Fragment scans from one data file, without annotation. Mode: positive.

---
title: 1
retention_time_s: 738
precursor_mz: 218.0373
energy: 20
mz: [73.0285,85.0283,97.0280,98.9750,116.9852,121.0276,122.0309,134.9954,146.0112,172.9742,190.9848,194.9949,208.9954,213.0052]
intensity: [2,5,4,24,10,100,6,3,3,8,28,3,5,5]

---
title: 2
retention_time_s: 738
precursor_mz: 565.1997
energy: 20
mz: [86.0936,136.0731,443.1638,477.6565,499.6519,520.2018,525.1936,534.1991,534.7004,535.2001,547.1884,556.1941,556.6954,557.1955]
intensity: [39,64,21,17,13,14,14,100,46,15,10,60,25,10]

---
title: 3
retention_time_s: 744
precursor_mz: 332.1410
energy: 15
mz: [288.1512,332.1411]
intensity: [16,100]

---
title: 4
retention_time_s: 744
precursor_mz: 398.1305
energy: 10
mz: [89.9428,92.8894,108.8678,111.1105,122.0919,135.8965,177.9827,219.0367,222.1126,296.0110,299.0789,338.0627,380.1192,398.1291]
intensity: [2,3,4,3,2,2,4,3,11,3,3,5,19,100]

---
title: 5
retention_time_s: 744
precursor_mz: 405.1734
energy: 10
mz: [73.9506,90.8909,100.9023,148.1467,148.9960,164.1092,203.9451,229.1412,321.9557,333.0703,339.2189,347.6739,364.0538,405.1728]
intensity: [1,1,1,1,1,1,1,3,1,1,1,1,1,100]

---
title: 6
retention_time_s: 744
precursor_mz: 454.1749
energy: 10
mz: [59.0251,156.1497,170.0154,198.7916,213.8249,219.1371,261.1161,278.1422,344.1444,357.2926,394.0895,422.3693,436.9387,454.1745]
intensity: [1,1,1,1,1,2,7,37,1,1,2,1,1,100]

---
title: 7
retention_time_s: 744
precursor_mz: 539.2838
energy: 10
mz: [64.9082,80.0538,166.2087,187.1769,198.0833,244.0103,376.2352,436.1149,446.4174,477.2819,486.9499,495.2935,529.3135,539.2842]
intensity: [4,4,4,4,4,4,12,4,4,5,4,100,4,87]

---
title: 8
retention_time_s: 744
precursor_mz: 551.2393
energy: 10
mz: [120.9941,124.0365,136.0363,178.2259,256.9398,316.2895,331.9472,366.4046,375.1319,377.2421,431.1658,477.0753,549.4213,551.2384]
intensity: [2,2,1,3,2,2,2,2,2,2,2,2,2,100]

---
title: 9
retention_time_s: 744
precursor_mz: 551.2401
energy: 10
mz: [55.9848,150.9139,160.1621,189.0532,211.0662,229.1909,237.1748,240.8894,419.8480,430.4933,499.3410,507.2508,535.8668,551.2392]
intensity: [1,2,1,1,2,1,2,1,2,1,1,2,2,100]

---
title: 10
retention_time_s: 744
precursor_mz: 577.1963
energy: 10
mz: [72.0393,91.0516,122.8725,162.0846,228.0520,278.2664,279.1082,279.7526,331.8574,529.2322,544.9282,577.1965]
intensity: [1,2,1,1,2,2,2,2,2,1,2,100]

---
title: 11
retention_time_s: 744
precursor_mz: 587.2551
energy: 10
mz: [83.9125,103.0389,142.0773,177.1118,178.2245,234.1099,260.8554,321.2498,350.9216,429.2330,435.9630,447.9015,512.6677,578.4087]
intensity: [3,6,3,3,5,3,3,3,3,100,3,3,3,3]

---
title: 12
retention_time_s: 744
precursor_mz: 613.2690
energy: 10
mz: [266.8399,274.8245,299.8628,316.3180,345.8322,358.9960,364.4490,396.6595,452.1058,512.0150,535.7360,565.2842,599.3843,613.2682]
intensity: [5,4,5,4,4,5,4,5,4,4,4,5,5,100]

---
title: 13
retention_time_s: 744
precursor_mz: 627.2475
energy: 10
mz: [73.9986,178.2281,239.7969,279.1318,291.2749,295.0503,304.2937,305.6910,396.7530,424.9791,451.2158,504.0974,621.9207,627.2469]
intensity: [1,3,2,2,1,1,1,1,1,2,7,1,1,100]

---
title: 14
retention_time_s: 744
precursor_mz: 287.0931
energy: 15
mz: [116.0708,143.1738,159.0804,205.1221,207.0655,222.8999,223.0942,243.0976,261.1086,269.0781,269.1541,269.1896,281.9056,287.0896]
intensity: [15,3,3,3,5,3,100,10,3,3,5,4,3,21]

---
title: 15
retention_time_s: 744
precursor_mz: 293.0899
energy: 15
mz: [119.0488,136.1118,149.0230,158.9658,205.0088,251.0418,252.1101,265.0667,269.0522,269.1173,270.1209,275.0886,275.1266,293.0891]
intensity: [2,1,1,1,4,2,3,3,1,1,3,3,2,100]

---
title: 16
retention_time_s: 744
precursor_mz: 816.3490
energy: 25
mz: [437.2364,613.2689]
intensity: [100,3]

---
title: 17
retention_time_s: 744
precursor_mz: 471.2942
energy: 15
mz: [141.1257,184.8437,229.1296,252.1958,295.1523,295.2028,338.2259,348.3762,359.6679,374.7533,427.1866,431.1234,443.0129,471.2933]
intensity: [4,4,13,4,10,22,4,4,4,4,15,7,4,100]

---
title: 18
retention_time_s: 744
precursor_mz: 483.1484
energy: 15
mz: [140.1006,149.8449,178.2261,195.8432,273.0137,293.6966,307.1151,307.1632,308.3673,343.3936,361.0509,418.9724,445.1941,483.1476]
intensity: [5,5,8,5,5,5,23,14,5,5,5,5,5,100]

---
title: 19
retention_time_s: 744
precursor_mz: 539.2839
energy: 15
mz: [90.0262,92.0917,210.1190,220.1085,235.1561,263.1507,342.3365,376.2349,420.2240,444.4341,477.2822,495.2934,495.3351,539.2838]
intensity: [3,4,3,7,4,30,3,32,4,3,10,100,4,15]

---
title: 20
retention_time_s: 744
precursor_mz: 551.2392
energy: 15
mz: [66.0682,83.0289,336.1588,388.0066,423.1649,423.4638,453.4926,463.2593,466.4386,487.0555,487.1463,507.1664,507.2483,551.2386]
intensity: [3,3,5,2,3,3,3,9,3,4,5,3,9,100]

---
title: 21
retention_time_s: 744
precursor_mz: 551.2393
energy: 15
mz: [51.9004,109.1093,110.0261,118.0382,300.9710,336.1584,347.3750,446.2330,463.2582,505.3254,507.2470,531.9415,540.9116,551.2382]
intensity: [2,2,2,2,2,7,2,3,8,2,11,2,2,100]

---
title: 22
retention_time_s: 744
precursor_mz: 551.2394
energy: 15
mz: [92.0639,105.0136,157.0661,180.1049,256.2749,336.1597,423.1663,457.4496,463.2590,489.7993,505.3517,506.4824,507.2514,551.2388]
intensity: [2,2,2,2,2,5,3,2,7,2,2,2,11,100]

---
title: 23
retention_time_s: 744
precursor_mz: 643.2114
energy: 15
mz: [95.0921,102.8866,125.9397,166.1938,181.0015,194.7867,244.8404,264.0779,279.1314,287.7502,301.1137,467.1804,499.4310,643.2164]
intensity: [4,6,5,4,5,4,5,5,6,6,6,100,5,38]

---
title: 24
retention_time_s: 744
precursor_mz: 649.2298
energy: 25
mz: [142.9883,266.7130,279.1316,301.1130,368.1431,399.3905,427.1198,453.1909,473.1570,473.1970,491.1620,537.6259,649.2292]
intensity: [2,2,3,4,2,2,2,3,4,100,4,2,17]

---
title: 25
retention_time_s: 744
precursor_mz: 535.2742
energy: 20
mz: [279.1317]
intensity: [100]

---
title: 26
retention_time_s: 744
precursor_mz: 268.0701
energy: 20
mz: [158.0232,162.0362,171.0128,171.0413,172.0388,180.0180,181.0441,185.0284,194.0337,208.0313,217.0365,222.0469,231.0522,244.8862]
intensity: [38,19,58,23,37,29,19,100,49,40,53,57,59,25]

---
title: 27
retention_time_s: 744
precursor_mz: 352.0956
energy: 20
mz: [93.0365,114.0664,130.0647,176.0707,226.0522,242.0471,267.0421,267.0792,270.0772,283.9374,285.0897,299.0707,329.3240,346.1689]
intensity: [6,62,5,9,18,5,7,100,11,5,81,6,12,5]

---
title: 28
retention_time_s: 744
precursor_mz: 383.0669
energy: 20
mz: [189.0545,189.1272,207.0655,207.0996,207.1128,207.1375,249.0434,255.1747,277.0385,283.1687,301.1797,337.0594,355.0703,359.8263]
intensity: [12,13,39,58,11,27,8,66,23,31,80,100,50,11]

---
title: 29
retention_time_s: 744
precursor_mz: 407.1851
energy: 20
mz: [177.1621,195.1725,213.1828,349.1799,407.1852]
intensity: [5,2,1,2,100]

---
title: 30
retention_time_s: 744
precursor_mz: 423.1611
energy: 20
mz: [137.1643,148.1553,203.8822,214.9173,246.1563,247.0588,247.0953,247.1080,247.1304,250.9554,251.8991,254.1465,343.2628,423.1627]
intensity: [6,5,6,7,5,8,37,9,99,5,7,5,6,100]

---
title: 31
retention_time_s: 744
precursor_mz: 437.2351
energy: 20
mz: [97.1171,116.9937,119.0027,208.1898,261.1096,261.1240,304.9072,316.0522,381.3057,399.1358,428.1439,437.2370]
intensity: [1,2,2,2,2,9,1,2,1,2,1,100]

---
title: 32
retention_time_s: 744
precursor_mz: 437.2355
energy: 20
mz: [156.1384,159.1648,178.2145,214.7676,261.0742,261.1100,261.1234,261.1588,262.1055,305.8354,341.0521,372.9169,419.1234,437.2358]
intensity: [1,1,2,1,3,5,17,1,1,1,1,1,1,100]

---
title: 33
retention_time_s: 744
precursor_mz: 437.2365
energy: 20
mz: [53.9636,148.1941,202.8709,261.1101,261.1237,288.9226,305.7303,401.2019,424.2531,437.2371]
intensity: [2,2,2,3,9,3,2,2,2,100]

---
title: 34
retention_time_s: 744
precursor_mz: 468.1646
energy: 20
mz: [222.0179,248.0333,292.0599,307.0829,336.0864,337.0933,380.1125,381.1166,395.1358,424.1385,425.1467,426.1495,438.1543,468.1647]
intensity: [5,12,12,5,20,10,71,8,14,4,51,7,6,100]

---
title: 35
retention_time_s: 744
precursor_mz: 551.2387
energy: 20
mz: [116.1200,219.0942,251.1070,269.1173,336.1594,354.1696,379.1898,423.1628,441.1628,446.2338,463.2588,489.2377,507.2492,551.2393]
intensity: [4,4,8,8,64,5,4,4,5,10,29,4,30,100]

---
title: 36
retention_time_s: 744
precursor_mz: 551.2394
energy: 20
mz: [63.0675,100.8592,251.1063,269.1180,319.1319,336.1596,337.1438,362.4054,413.9078,422.7675,446.2331,463.2586,507.2488,551.2391]
intensity: [4,4,5,7,4,63,4,4,4,4,15,33,30,100]

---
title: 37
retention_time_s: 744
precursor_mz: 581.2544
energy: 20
mz: [157.0218,214.1185,299.0991,317.1095,370.1727,371.1568,388.1829,398.1664,399.1517,406.1530,416.1779,439.0097,526.3799,581.2565]
intensity: [7,12,16,48,9,10,63,7,24,7,100,7,8,14]

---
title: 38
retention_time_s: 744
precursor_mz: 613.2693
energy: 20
mz: [58.0130,75.9253,98.8860,124.0585,139.8842,437.2364,494.5510,597.4169,613.2683]
intensity: [3,3,3,2,3,100,3,3,36]

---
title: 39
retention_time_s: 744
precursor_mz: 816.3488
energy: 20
mz: [67.0168,68.9997,105.9150,191.8050,277.8420,329.6617,360.1396,437.2365,452.9670,529.9234,602.6799,613.2674,669.1838,671.4792]
intensity: [3,3,3,3,3,3,3,100,3,3,3,4,3,3]

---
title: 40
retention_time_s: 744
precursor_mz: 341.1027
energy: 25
mz: [116.0018,134.0123,178.2262,210.0801,228.0901,251.1068,252.0905,256.0506,269.1173,270.1019,274.0606,282.0738,287.1274,300.0405]
intensity: [7,7,12,6,7,100,10,6,93,4,4,7,8,9]

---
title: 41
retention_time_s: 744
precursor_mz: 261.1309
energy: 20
mz: [261.1311]
intensity: [100]

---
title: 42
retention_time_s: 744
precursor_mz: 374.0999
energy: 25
mz: [129.1024,130.1741,174.9899,185.0243,197.1146,198.0522,198.1183,203.0351,233.0933,251.8992,269.9088,270.0774,288.0883,291.0367]
intensity: [5,5,5,15,7,12,7,16,6,8,5,100,10,5]

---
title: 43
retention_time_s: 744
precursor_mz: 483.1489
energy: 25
mz: [307.1160,307.1640,483.1481]
intensity: [100,9,34]

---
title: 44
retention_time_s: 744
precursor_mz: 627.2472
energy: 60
mz: [105.9809,236.2009,346.2572,349.1823,369.0475,393.2094,439.4980,451.2147,523.7308,596.3848]
intensity: [2,2,2,3,2,100,2,17,2,2]

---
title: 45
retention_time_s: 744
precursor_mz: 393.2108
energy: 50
mz: [56.9649,70.0653,84.9596,116.9972,134.0124,197.0118,210.0805,215.0225,216.1386,216.9986,217.0859,217.1425,231.0178,393.2102]
intensity: [9,7,7,10,8,7,7,15,11,9,14,16,13,100]

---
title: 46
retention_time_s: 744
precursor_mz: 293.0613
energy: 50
mz: [56.9647,62.9819,84.9597,86.9817,91.0543,99.0031,149.0234,150.9981,158.9663,176.9774,179.0296,190.9342,190.9932,219.0244]
intensity: [12,100,10,7,5,7,6,8,8,6,8,5,40,14]

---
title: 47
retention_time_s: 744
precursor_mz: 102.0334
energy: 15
mz: [56.9651,60.0447,61.0399,79.0179,88.0230]
intensity: [19,2,100,7,4]

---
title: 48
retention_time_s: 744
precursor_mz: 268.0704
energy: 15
mz: [171.0124,172.0386,181.0439,185.0284,194.0335,208.0309,209.0572,217.0362,222.0468,226.0188,231.0520,240.0458,244.8856,245.0234]
intensity: [14,27,13,23,17,43,11,41,78,19,85,100,35,19]

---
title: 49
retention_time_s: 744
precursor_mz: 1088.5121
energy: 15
mz: [93.0729,135.0571,148.1592,226.9208,233.9465,286.1403,287.1435,305.1118,309.3169,392.4283,712.8851,742.2107,759.7010,764.7405]
intensity: [6,6,6,6,6,100,7,8,6,7,6,6,6,6]

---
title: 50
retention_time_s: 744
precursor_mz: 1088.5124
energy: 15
mz: [225.1820,226.7879,234.1734,237.9475,286.1402,287.1434,305.1104,381.1224,496.4779,679.9665,708.9232,909.1793,950.5919,1011.3249]
intensity: [4,4,4,4,100,13,5,4,4,4,4,4,4,4]

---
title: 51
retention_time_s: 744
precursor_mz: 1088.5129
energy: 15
mz: [118.1586,250.1812,277.8113,286.1401,287.1426,288.1432,306.0076,447.1506,499.9086,632.4982,682.0133,733.8089,767.1671,963.6988]
intensity: [5,6,5,100,6,5,5,5,5,5,5,5,7,6]

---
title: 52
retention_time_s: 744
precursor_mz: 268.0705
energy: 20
mz: [158.0232,171.0130,171.0415,172.0389,180.0181,181.0441,185.0285,187.0260,194.0338,208.0314,217.0366,222.0470,231.0523,244.8862]
intensity: [54,61,46,50,38,23,100,26,69,37,55,46,60,31]

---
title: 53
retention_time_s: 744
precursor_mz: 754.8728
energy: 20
mz: [70.0652,126.0558,203.1032,254.1512,282.1451,300.1556,301.1586,334.0759,367.1982,424.2188,454.2307,521.2743,527.1846,586.9170]
intensity: [23,7,11,7,7,100,10,6,7,33,12,18,6,8]

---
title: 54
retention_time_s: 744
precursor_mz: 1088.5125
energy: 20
mz: [70.0653,116.0705,171.0768,286.1402,287.1438,357.1777,374.0687,397.0626,448.4814,453.4958,527.2457,574.8315,885.1021,1075.5624]
intensity: [4,5,5,100,4,5,3,2,3,2,3,2,2,2]

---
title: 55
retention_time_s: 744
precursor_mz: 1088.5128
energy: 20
mz: [70.0652,116.0711,171.0766,173.0925,178.2202,286.1402,287.1435,305.1117,357.1774,527.2454]
intensity: [2,6,5,3,3,100,10,3,5,2]

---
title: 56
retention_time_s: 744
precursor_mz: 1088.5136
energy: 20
mz: [116.0707,162.1866,171.0766,173.0920,286.1404,287.1437,357.1779,440.0716,527.2463,591.3557,805.7642,854.2706,943.1920,1075.7371]
intensity: [6,3,4,4,100,8,6,3,3,3,3,3,3,3]

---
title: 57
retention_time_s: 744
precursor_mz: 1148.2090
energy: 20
mz: [216.0981,273.1193,279.1313,286.1768,301.1129,326.1455,337.2226,344.1566,365.2188,440.2502,441.2539,754.2165,901.7254,953.9339]
intensity: [26,15,29,20,10,6,8,24,5,100,20,5,5,5]

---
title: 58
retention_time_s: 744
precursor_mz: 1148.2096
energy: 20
mz: [178.2271,188.1031,200.0850,216.0980,255.1082,273.1194,279.1321,286.1763,326.1459,337.2230,344.1567,365.2190,440.2508,441.2520]
intensity: [7,6,4,23,5,14,23,17,4,7,30,11,100,16]

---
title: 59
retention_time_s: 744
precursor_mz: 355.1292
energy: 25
mz: [178.2251,179.0162,179.1046,185.0245,203.0351,251.1068,252.0907,269.1175,270.0775,270.1016,287.1278,290.8893,308.9001,313.1068]
intensity: [5,3,4,6,8,100,5,95,17,4,8,3,11,4]

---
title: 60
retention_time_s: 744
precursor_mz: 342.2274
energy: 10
mz: [181.1219,342.2274]
intensity: [1,100]

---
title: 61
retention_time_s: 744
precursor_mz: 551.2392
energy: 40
mz: [116.0020,160.0279,184.0643,210.0799,227.0700,251.1068,252.0915,257.0697,259.0262,269.1173,275.0213,287.1277,319.1337,321.0266]
intensity: [7,8,7,6,8,100,6,20,13,92,10,5,10,6]

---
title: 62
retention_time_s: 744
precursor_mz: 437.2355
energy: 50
mz: [56.9643,73.0280,85.0279,113.0229,126.9698,144.9804,153.0275,162.9910,170.0541,171.0575,210.0054,238.0383,256.0490,437.2355]
intensity: [1,1,3,1,1,4,2,5,16,10,1,2,2,100]

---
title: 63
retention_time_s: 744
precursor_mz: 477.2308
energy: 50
mz: [69.8947,84.0810,157.0998,172.0944,296.1390,303.7892,329.9649,342.7754,345.7012,395.9227,417.1183,433.8329,477.2300]
intensity: [3,4,4,4,4,4,4,4,4,4,4,4,100]

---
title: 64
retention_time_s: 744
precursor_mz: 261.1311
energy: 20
mz: [261.1313]
intensity: [100]

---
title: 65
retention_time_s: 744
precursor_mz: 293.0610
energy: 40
mz: [62.9819,79.0543,84.9596,86.9817,95.0852,125.0187,130.9714,158.9666,179.0296,184.9532,190.9930,205.0082,219.0244,229.0083]
intensity: [100,4,7,10,5,4,4,63,19,7,21,6,39,6]

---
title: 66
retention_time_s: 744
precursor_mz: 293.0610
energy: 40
mz: [56.9648,62.9819,86.9817,91.0541,130.9715,158.9666,160.0281,167.0290,179.0296,184.9530,190.9930,200.9190,205.0086,219.0243]
intensity: [5,100,9,4,5,52,4,4,16,5,13,4,5,26]

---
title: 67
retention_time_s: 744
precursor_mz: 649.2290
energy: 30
mz: [56.9180,103.0390,122.9988,213.0234,247.2626,251.1066,269.1172,279.1315,301.1138,336.1600,473.1971,493.4797,601.1470,649.2264]
intensity: [2,3,2,3,2,4,4,2,8,4,100,2,2,3]

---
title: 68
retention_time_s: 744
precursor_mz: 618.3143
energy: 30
mz: [97.1001,125.0952,143.1058,178.2260,203.1092,204.1126,220.1358]
intensity: [5,12,7,2,100,6,18]

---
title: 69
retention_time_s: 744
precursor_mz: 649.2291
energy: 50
mz: [93.0109,187.0071,213.0238,239.0865,251.1063,262.8307,269.1165,283.1112,358.6748,371.1653,405.2069,473.1971,556.9861,592.0388]
intensity: [4,4,5,5,7,4,9,4,4,4,4,100,5,4]

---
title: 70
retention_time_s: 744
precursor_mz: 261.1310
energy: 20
mz: [261.1310]
intensity: [100]

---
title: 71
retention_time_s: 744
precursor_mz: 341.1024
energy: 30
mz: [97.9915,116.0017,134.0123,165.0909,167.0022,210.0802,228.0907,234.0805,251.1066,252.0910,255.0892,269.1174,270.1015,287.1273]
intensity: [10,17,16,7,5,18,9,5,100,11,5,44,8,5]

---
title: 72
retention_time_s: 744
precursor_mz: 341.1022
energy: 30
mz: [97.9914,116.0018,134.0124,156.0762,171.9928,190.0032,210.0803,228.0908,251.1069,252.0909,255.0901,256.0948,269.1176,270.1015]
intensity: [7,11,17,7,8,10,17,18,100,9,8,6,48,9]

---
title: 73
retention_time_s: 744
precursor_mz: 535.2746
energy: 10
mz: [279.1317]
intensity: [100]

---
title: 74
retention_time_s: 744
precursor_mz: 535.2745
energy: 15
mz: [279.1317]
intensity: [100]

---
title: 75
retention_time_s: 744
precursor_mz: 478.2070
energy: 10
mz: [213.0904,214.0937,302.1746,389.1227,390.1262,437.0481,438.0816,478.2067]
intensity: [43,4,16,100,14,3,9,83]

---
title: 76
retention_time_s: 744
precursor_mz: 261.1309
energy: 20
mz: [261.1311]
intensity: [100]

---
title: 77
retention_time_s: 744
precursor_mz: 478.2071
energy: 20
mz: [213.0904,214.0938,389.1227,390.1262]
intensity: [49,4,100,14]

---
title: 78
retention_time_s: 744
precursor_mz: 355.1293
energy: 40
mz: [97.9916,116.0022,134.0127,142.0177,160.0283,184.0647,185.0248,202.0752,203.0353,210.0804,228.0910,251.1069,252.0908,269.1176]
intensity: [34,77,68,29,37,43,23,21,26,69,50,100,25,49]

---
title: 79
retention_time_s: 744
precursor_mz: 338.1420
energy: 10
mz: [258.1852,297.0005,338.1420]
intensity: [1,1,100]

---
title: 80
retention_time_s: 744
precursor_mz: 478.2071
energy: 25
mz: [213.0903,214.0937,389.1227,390.1261]
intensity: [100,9,79,11]

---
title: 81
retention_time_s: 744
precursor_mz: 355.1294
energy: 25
mz: [179.0163,179.0700,185.0245,199.9588,203.0353,251.1069,252.0911,269.1175,270.0775,270.1017,287.1280,290.8898,308.9003,313.1072]
intensity: [3,3,4,2,5,100,7,88,15,4,9,2,9,3]

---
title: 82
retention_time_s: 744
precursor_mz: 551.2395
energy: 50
mz: [97.9916,116.0021,134.0126,142.0177,160.0282,184.0646,202.0752,210.0802,227.0704,228.0907,251.1068,252.0908,269.1174,270.1014]
intensity: [14,31,25,30,36,43,21,28,11,20,100,17,69,9]

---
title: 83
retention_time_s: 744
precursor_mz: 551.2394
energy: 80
mz: [56.9650,97.9915,116.0021,124.0069,128.0019,134.0126,142.0177,146.0124,152.0229,160.0283,184.0645,202.0750,210.0802,228.0904]
intensity: [100,30,66,5,5,54,47,5,4,60,21,11,13,9]

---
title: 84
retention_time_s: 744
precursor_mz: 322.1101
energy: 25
mz: [161.0649,174.0728,183.0781,196.0859,203.0756,205.0912,212.0808,234.0939]
intensity: [5,2,13,3,2,16,3,100]

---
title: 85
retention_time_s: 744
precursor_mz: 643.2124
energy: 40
mz: [189.0436,207.0542,233.0699,247.0855,251.0803,259.0856,277.0961,291.1119,321.1224,335.1381,365.1486,379.1639,409.1749,467.1807]
intensity: [7,7,23,4,5,6,14,3,7,4,24,5,11,100]

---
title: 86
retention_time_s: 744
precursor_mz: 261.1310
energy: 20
mz: [261.1312]
intensity: [100]

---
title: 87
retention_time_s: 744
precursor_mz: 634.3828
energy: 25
mz: [89.0588,125.0952,133.0850,143.1058,203.1092,204.1127,220.1358,221.1392]
intensity: [2,4,2,3,100,6,50,3]

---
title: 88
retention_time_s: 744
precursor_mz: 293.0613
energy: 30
mz: [62.9820,86.9818,158.9667,167.0297,179.0295,184.9535,190.9935,205.0085,219.0245,229.0084,247.0563,265.0668,275.0508,293.0615]
intensity: [49,5,100,6,15,5,5,42,28,11,9,7,5,9]

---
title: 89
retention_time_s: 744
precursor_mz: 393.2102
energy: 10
mz: [217.0846,393.2101]
intensity: [1,100]

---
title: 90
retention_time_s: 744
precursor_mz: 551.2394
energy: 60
mz: [56.9650,97.9915,116.0021,134.0126,142.0177,160.0282,184.0646,202.0752,210.0803,228.0908,251.1068,252.0909,269.1177,270.1011]
intensity: [43,41,85,84,74,100,89,45,62,45,50,22,31,15]

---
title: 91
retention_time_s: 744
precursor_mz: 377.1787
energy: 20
mz: [201.0524,377.1786]
intensity: [1,100]

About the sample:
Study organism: Homo sapiens
Study: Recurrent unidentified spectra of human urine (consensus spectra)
